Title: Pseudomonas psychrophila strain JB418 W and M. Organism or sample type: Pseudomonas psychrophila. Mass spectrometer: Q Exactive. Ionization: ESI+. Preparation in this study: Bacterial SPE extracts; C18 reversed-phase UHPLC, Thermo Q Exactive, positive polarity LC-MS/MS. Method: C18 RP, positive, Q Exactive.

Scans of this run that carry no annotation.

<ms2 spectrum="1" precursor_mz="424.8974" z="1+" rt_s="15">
<mz>90.9768 220.9349 288.9226 311.0054</mz>
<intensity>1.000 0.552 0.225 0.024</intensity>
</ms2>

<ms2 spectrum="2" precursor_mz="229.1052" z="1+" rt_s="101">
<mz>70.0656 70.0729 70.0767 86.0966 229.1054</mz>
<intensity>0.143 0.047 0.050 0.110 1.000</intensity>
</ms2>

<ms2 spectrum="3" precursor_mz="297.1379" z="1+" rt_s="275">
<mz>51.3793 52.7728 71.8179 84.8511 279.1268 297.1380</mz>
<intensity>0.053 0.058 0.068 0.074 0.364 1.000</intensity>
</ms2>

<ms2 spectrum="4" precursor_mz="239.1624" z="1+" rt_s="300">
<mz>127.0248 137.8500 199.0653 239.1624</mz>
<intensity>0.054 0.053 0.120 1.000</intensity>
</ms2>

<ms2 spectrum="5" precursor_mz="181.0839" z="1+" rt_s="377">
<mz>56.9654 57.9354 97.9913 98.9616 113.9637 116.0022 116.9720 117.8904 123.0419 123.0809 134.0130 139.9878 140.0685 148.9625 175.0278 181.0836</mz>
<intensity>0.711 0.076 0.236 0.059 0.074 0.175 1.000 0.052 0.212 0.082 0.058 0.274 0.101 0.077 0.060 0.072</intensity>
</ms2>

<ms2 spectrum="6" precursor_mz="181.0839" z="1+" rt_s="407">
<mz>56.9654 57.9354 70.0824 90.1162 97.9915 98.9613 113.9633 116.0022 116.9721 123.0417 123.0805 131.0594 139.9879 140.0685 148.9622 157.0170 181.0839</mz>
<intensity>0.442 0.048 0.024 0.028 0.168 0.048 0.035 0.088 1.000 0.229 0.082 0.024 0.252 0.113 0.050 0.036 0.098</intensity>
</ms2>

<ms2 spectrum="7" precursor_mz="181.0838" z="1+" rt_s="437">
<mz>56.9653 57.9354 74.0967 97.9916 98.9613 113.0243 113.9643 116.9721 123.0420 139.9881 140.0683 148.9624 181.0842</mz>
<intensity>0.104 0.053 0.027 0.034 0.065 0.021 0.031 1.000 0.146 0.273 0.055 0.032 0.111</intensity>
</ms2>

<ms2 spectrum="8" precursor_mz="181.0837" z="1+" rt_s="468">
<mz>56.9654 57.9353 97.9918 98.9616 98.9755 116.0020 116.9721 123.0415 123.0804 139.9881 140.0681 181.0838</mz>
<intensity>0.096 0.050 0.034 0.069 0.021 0.022 1.000 0.107 0.047 0.307 0.023 0.062</intensity>
</ms2>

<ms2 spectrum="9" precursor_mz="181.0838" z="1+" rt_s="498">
<mz>56.9654 57.9353 98.9616 113.9636 116.9721 123.0420 123.0804 139.9880 140.0682 148.9621 177.7898 181.0843</mz>
<intensity>0.044 0.052 0.049 0.023 1.000 0.103 0.025 0.279 0.032 0.049 0.021 0.058</intensity>
</ms2>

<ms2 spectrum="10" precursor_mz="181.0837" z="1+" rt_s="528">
<mz>57.9355 91.8667 98.9610 99.8699 116.9720 123.0419 123.0808 138.0911 139.9880 148.9621 162.0401 181.0839</mz>
<intensity>0.040 0.055 0.054 0.041 1.000 0.105 0.058 0.047 0.240 0.047 0.045 0.104</intensity>
</ms2>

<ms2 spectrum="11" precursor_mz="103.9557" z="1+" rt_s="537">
<mz>58.0656 60.0813 62.9296</mz>
<intensity>0.221 0.189 1.000</intensity>
</ms2>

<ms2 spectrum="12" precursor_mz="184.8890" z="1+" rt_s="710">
<mz>50.9867 56.9167 142.9984 184.8892</mz>
<intensity>0.045 0.043 0.105 1.000</intensity>
</ms2>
